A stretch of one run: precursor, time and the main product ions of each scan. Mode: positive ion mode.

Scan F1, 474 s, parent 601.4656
177.0884=100
193.1198=35
207.0991=9
223.1303=9
265.1775=3
295.1879=28
311.2193=3
337.2347=34
367.2457=7
409.2924=3
455.3343=33
497.3811=4

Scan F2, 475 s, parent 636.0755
163.0727=14
177.0883=57
178.0912=10
179.1041=22
184.0734=10
193.1199=17
207.0990=26
209.1147=8
223.1303=46
224.1319=11
253.1403=26
254.1437=12
484.9173=10
498.9332=73
512.9489=100
544.9763=14
558.9895=10
577.0043=7

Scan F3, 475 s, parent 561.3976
177.0885=100
193.1198=15
207.0991=44
223.1303=26
253.1407=21
283.1514=3
295.1879=25
325.1983=14
367.2453=5
371.2404=12
413.2872=10
514.9488=5

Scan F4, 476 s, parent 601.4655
177.0884=100
193.1198=35
207.0990=7
223.1303=8
265.1782=3
295.1879=27
311.2195=3
337.2347=33
367.2456=7
409.2921=2
455.3344=31
497.3813=4

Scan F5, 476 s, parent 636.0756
163.0732=27
177.0885=100
178.0920=11
179.1040=32
184.0739=27
193.1198=28
194.1237=9
207.0995=43
209.1142=12
223.1302=86
224.1338=29
239.1249=14
253.1409=52
254.1437=13
498.9337=55
512.9493=71
530.9587=10
544.9756=11

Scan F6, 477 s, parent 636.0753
163.0730=24
177.0885=100
178.0917=19
179.1044=20
184.0742=25
193.1193=34
207.0983=40
208.1016=10
209.1141=10
223.1301=74
224.1332=25
239.1244=11
253.1405=41
254.1420=17
255.1567=7
498.9325=33
512.9481=21
544.9760=7

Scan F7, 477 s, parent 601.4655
177.0884=100
193.1199=36
207.0990=9
223.1302=7
265.1765=4
295.1879=27
311.2185=4
337.2348=34
367.2456=6
409.2919=2
455.3344=32
497.3817=4

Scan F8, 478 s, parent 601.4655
177.0884=100
193.1198=36
207.0991=9
223.1302=8
265.1771=3
295.1879=27
311.2184=4
337.2347=35
367.2452=7
409.2909=2
455.3344=33
497.3802=4

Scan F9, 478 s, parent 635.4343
59.0500=4
131.1069=5
163.0727=20
177.0884=100
179.1040=28
193.1198=32
207.0990=43
209.1146=10
223.1302=82
239.1252=14
251.1254=4
253.1407=40
255.1567=5
269.1714=4
285.1675=3
293.1713=3
325.1979=5
369.2241=4

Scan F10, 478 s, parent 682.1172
262.2528=6
280.2630=5
298.2746=3
470.9945=4
498.9341=3
512.9495=100
514.9493=5
516.9424=3
530.9551=9
544.9764=15
558.9921=29
562.9838=4
577.0015=19
591.0142=10
605.0316=4
646.6054=4
663.6108=6
664.6234=18

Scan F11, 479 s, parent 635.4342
59.0500=4
131.1069=7
163.0728=24
177.0884=100
179.1040=34
193.1198=35
207.0990=47
209.1149=10
223.1302=88
239.1250=18
251.1248=5
253.1407=39
255.1567=6
269.1707=4
285.1676=4
325.1992=4
339.2153=3
369.2256=5

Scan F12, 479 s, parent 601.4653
177.0884=100
193.1198=36
207.0992=7
223.1303=8
265.1776=3
295.1879=27
311.2193=3
337.2347=33
367.2454=7
409.2936=3
455.3344=34
497.3817=4

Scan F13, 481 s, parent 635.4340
59.0499=4
131.1066=5
163.0727=21
177.0884=100
179.1041=27
193.1197=32
207.0990=45
209.1147=11
223.1302=81
239.1251=16
251.1260=4
253.1409=32
255.1568=4
269.1372=3
285.1662=3
325.1982=5
339.2138=3
369.2238=5

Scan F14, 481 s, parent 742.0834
184.0728=2
262.2524=4
560.9142=4
572.9122=6
576.9105=4
590.9263=100
592.9270=8
599.5021=3
600.5067=36
601.5161=41
604.9424=23
608.9384=3
618.9576=34
620.9556=2
622.9541=5
636.9689=19
650.9837=6
664.9987=4

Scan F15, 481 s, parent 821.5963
59.0500=5
131.1068=5
177.0883=63
179.1045=2
193.1197=100
207.0990=6
209.1509=12
223.1302=63
239.1614=19
253.1401=3
267.1561=3
309.2033=5
339.2139=3

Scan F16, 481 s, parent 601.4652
177.0884=100
193.1198=37
207.0990=8
223.1304=7
265.1766=2
295.1878=27
311.2185=3
337.2346=34
367.2456=7
409.2910=2
455.3340=33
497.3803=4
560.2991=2

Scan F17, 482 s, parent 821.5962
59.0500=4
131.1068=6
177.0884=62
193.1197=100
207.0993=4
209.1509=12
223.1303=59
239.1616=18
253.1403=3
267.1558=4
309.2038=5
339.2154=3

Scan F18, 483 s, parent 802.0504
184.0737=8
519.2921=20
523.3262=11
602.8705=5
604.8513=7
619.4726=7
622.5776=5
622.8673=4
632.8807=31
650.8921=34
664.9097=45
668.9025=5
678.9249=100
680.9272=10
682.9200=6
710.9449=4
724.9712=6
743.4591=5

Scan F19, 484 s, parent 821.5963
59.0500=4
131.1069=6
177.0885=60
193.1198=100
207.0990=5
209.1510=12
223.1303=61
239.1617=19
253.1405=2
267.1560=4
309.2028=5

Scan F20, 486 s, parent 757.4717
86.0972=2
184.0735=100
185.0771=12
757.4687=59

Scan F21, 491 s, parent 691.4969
59.0500=4
131.1070=4
177.0885=100
193.1199=66
207.0992=27
223.1303=82
239.1614=5
253.1408=31
265.1770=5
267.1568=3
269.1722=15
295.1877=19
311.2191=3
325.1982=2
339.2142=2
341.2300=4
411.2726=2

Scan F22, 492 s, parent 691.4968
59.0500=4
131.1068=5
177.0884=100
193.1198=67
207.0990=29
223.1303=84
239.1617=5
253.1407=27
265.1772=5
267.1568=3
269.1721=14
295.1878=20
311.2211=2
325.1978=2
341.2300=3

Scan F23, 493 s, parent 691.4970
59.0499=4
131.1067=4
177.0884=100
193.1198=69
207.0991=28
223.1303=85
239.1616=5
253.1407=23
265.1773=6
267.1565=2
269.1725=10
295.1879=22
311.2195=3
325.1981=3
341.2299=4
369.2250=2

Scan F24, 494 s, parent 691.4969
59.0499=3
131.1069=4
177.0884=100
193.1198=72
207.0992=29
209.1513=2
223.1303=86
239.1615=3
253.1407=19
265.1772=5
267.1572=2
269.1723=8
295.1879=21
311.2184=3
325.1979=3
341.2306=4

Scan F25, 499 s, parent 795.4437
89.0605=2
179.7858=3
185.0414=3
517.2798=14
519.2922=13
524.4399=3
648.3498=3
777.4813=3
795.4387=100

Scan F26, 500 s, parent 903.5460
173.0965=12
177.0885=100
191.1068=94
193.1202=19
205.1226=14
207.0991=94
223.1301=49
235.1335=16
253.1408=92
283.1520=32
397.2024=11
559.2666=14
561.2819=20
591.2918=13
645.3381=20
677.3630=15
689.3611=11
721.3984=10

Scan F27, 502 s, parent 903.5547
173.0959=8
177.0885=35
191.1068=27
193.1196=7
205.1221=6
207.0991=19
223.1305=19
235.1321=7
253.1409=23
283.1510=5
397.2003=6
559.2666=12
561.2822=13
575.2991=4
591.2958=10
605.3116=5
637.3335=7
903.5649=100

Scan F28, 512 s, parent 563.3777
86.0255=3
177.0884=98
193.1197=13
207.0990=100
223.1299=53
253.1409=79
283.1514=19
329.1939=20
334.7310=7
334.7728=11
334.8512=3
354.2908=3
369.2258=7

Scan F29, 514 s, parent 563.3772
177.0885=98
193.1198=12
207.0991=100
223.1302=51
253.1407=73
283.1518=27
299.1820=5
329.1922=20
334.8035=15
342.2527=5
348.8704=4
356.3896=4
369.2260=6
389.0356=4

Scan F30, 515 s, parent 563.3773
82.9286=4
177.0883=100
193.1192=11
207.0991=91
223.1301=41
253.1409=64
283.1513=21
299.1816=8
329.1915=20
334.7984=9
334.8383=11
334.8741=6
369.2256=5

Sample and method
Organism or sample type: Pinus banksiana
Mass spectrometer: Orbitrap Fusion
This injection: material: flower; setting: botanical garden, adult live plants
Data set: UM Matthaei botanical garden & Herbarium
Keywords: Plant peptides
Repository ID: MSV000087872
